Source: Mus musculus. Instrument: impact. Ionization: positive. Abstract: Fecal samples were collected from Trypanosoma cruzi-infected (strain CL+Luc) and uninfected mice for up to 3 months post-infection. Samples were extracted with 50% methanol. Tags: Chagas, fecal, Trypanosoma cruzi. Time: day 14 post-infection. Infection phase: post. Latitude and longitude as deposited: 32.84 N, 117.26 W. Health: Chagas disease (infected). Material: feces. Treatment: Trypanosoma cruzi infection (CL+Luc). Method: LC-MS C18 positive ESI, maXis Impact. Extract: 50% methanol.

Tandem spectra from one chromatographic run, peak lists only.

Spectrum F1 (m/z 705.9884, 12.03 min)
685.4660 (100), 226.9566 (100), 702.9800 (88), 702.7378 (65), 685.7153 (62), 467.3104 (55), 117.0949 (55), 703.4860 (53), 704.4766 (51), 685.9639 (50)

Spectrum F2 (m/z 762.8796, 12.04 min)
467.3126 (100), 438.2924 (89), 496.3339 (88), 737.5046 (85), 409.2705 (82), 525.3529 (71), 447.2966 (69), 679.4648 (66), 505.3367 (59), 117.0954 (59)

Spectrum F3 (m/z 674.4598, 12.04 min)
674.4579 (100), 670.9553 (17), 671.4543 (12), 525.3541 (11), 453.3000 (10), 671.2126 (10), 447.2936 (8), 438.2914 (8), 504.3279 (8), 496.3323 (8)

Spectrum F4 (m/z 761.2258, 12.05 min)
438.2907 (100), 467.3127 (90), 496.3340 (88), 525.3550 (76), 409.2702 (70), 447.2955 (64), 679.4644 (63), 554.3747 (60), 737.5063 (59), 505.3393 (58)

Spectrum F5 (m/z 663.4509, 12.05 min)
663.4503 (100), 659.9509 (53), 660.2010 (34), 660.4496 (27), 226.9531 (14), 659.7013 (10), 648.9370 (10), 496.3380 (9), 511.3387 (8), 648.6890 (8)

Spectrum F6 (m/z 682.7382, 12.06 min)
680.7184 (100), 680.4689 (93), 680.9713 (74), 496.3305 (35), 681.2246 (35), 663.4555 (33), 554.3739 (31), 679.4662 (31), 447.2878 (30), 175.1373 (30)

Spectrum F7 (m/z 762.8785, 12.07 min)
467.3128 (100), 496.3326 (99), 438.2908 (86), 409.2710 (81), 737.5031 (77), 525.3530 (77), 447.2960 (76), 679.4630 (70), 117.0953 (68), 621.4193 (64)

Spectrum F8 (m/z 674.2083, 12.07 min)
674.2079 (100), 670.7003 (9), 496.3301 (6), 438.2915 (6), 533.3553 (6), 583.3951 (5), 670.9614 (5), 554.3765 (5), 504.3241 (5), 482.3172 (5)

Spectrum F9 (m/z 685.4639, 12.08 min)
685.4660 (100), 438.2911 (12), 563.3700 (8), 175.1382 (8), 409.2673 (8), 496.3338 (8), 489.3235 (7), 446.2872 (7), 117.0956 (7), 447.2844 (7)

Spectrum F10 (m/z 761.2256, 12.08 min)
467.3123 (100), 438.2914 (90), 496.3327 (79), 409.2696 (71), 525.3551 (64), 737.5055 (59), 447.2947 (55), 554.3750 (53), 621.4194 (53), 679.4617 (51)

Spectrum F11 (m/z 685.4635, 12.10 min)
685.4644 (100), 679.4582 (11), 525.3555 (9), 496.3351 (8), 467.3129 (8), 409.2676 (8), 489.3236 (6), 467.8160 (6), 431.2845 (6), 117.0953 (6)

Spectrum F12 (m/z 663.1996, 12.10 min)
663.1998 (100), 659.9493 (26), 659.7012 (24), 660.1983 (16), 226.9545 (8), 117.0951 (8), 467.3195 (7), 659.4430 (7), 496.3305 (7), 612.4186 (6)

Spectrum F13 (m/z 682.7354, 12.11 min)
680.4668 (100), 680.7209 (99), 680.9653 (61), 681.2153 (51), 438.2894 (47), 663.2011 (45), 505.3266 (42), 621.4118 (42), 496.3271 (41), 467.3107 (41)

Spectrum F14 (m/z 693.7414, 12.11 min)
691.7247 (100), 674.4569 (91), 674.2027 (75), 673.9575 (66), 691.4657 (57), 691.9801 (56), 117.0959 (54), 692.2291 (52), 674.7059 (52), 467.3112 (49)

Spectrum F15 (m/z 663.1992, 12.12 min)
663.1993 (100), 659.6929 (27), 659.9427 (13), 660.2008 (9), 117.0939 (8), 525.3512 (8), 453.2976 (7), 226.9563 (7), 467.3098 (6), 460.2928 (6)

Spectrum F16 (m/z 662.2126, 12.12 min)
659.6926 (100), 659.9477 (76), 659.4436 (60), 660.1924 (49), 438.2886 (20), 525.8538 (19), 660.4480 (18), 489.3300 (17), 373.2434 (17), 117.0950 (17)

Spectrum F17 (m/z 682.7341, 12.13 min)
680.7200 (100), 680.4676 (76), 680.9701 (74), 681.2189 (60), 679.4553 (44), 467.3099 (41), 438.2905 (38), 554.3707 (38), 117.0948 (37), 525.3516 (35)

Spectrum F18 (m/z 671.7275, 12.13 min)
669.4348 (100), 117.0954 (77), 669.9313 (76), 496.3333 (58), 504.3271 (55), 453.2939 (46), 467.3101 (45), 439.2865 (43), 424.2783 (42), 395.2517 (41)

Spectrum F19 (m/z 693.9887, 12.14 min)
674.2031 (100), 691.9736 (85), 673.9523 (83), 496.3322 (65), 691.4691 (64), 674.4594 (61), 691.7269 (57), 117.0964 (50), 692.2229 (48), 692.4719 (45)

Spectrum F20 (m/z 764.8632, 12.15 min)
764.8636 (100), 467.3108 (17), 438.2896 (16), 496.3319 (15), 409.2697 (14), 525.3522 (13), 737.5016 (12), 447.2952 (12), 505.3364 (10), 679.4592 (10)

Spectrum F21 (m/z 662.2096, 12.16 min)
659.6980 (100), 659.9449 (98), 659.4474 (69), 660.2001 (47), 453.2961 (43), 117.0946 (42), 438.2895 (39), 525.3505 (39), 175.1364 (36), 467.3120 (35)

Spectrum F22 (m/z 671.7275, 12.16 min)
669.4321 (100), 424.2728 (80), 669.9247 (70), 409.2680 (62), 467.3141 (62), 554.3698 (59), 447.2946 (59), 496.3313 (59), 525.8536 (58), 175.1361 (58)

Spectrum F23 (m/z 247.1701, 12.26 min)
124.0911 (100), 148.0911 (19), 107.0652 (12), 165.1184 (7), 125.0929 (5), 189.1189 (2), 206.1473 (2), 149.0952 (2)
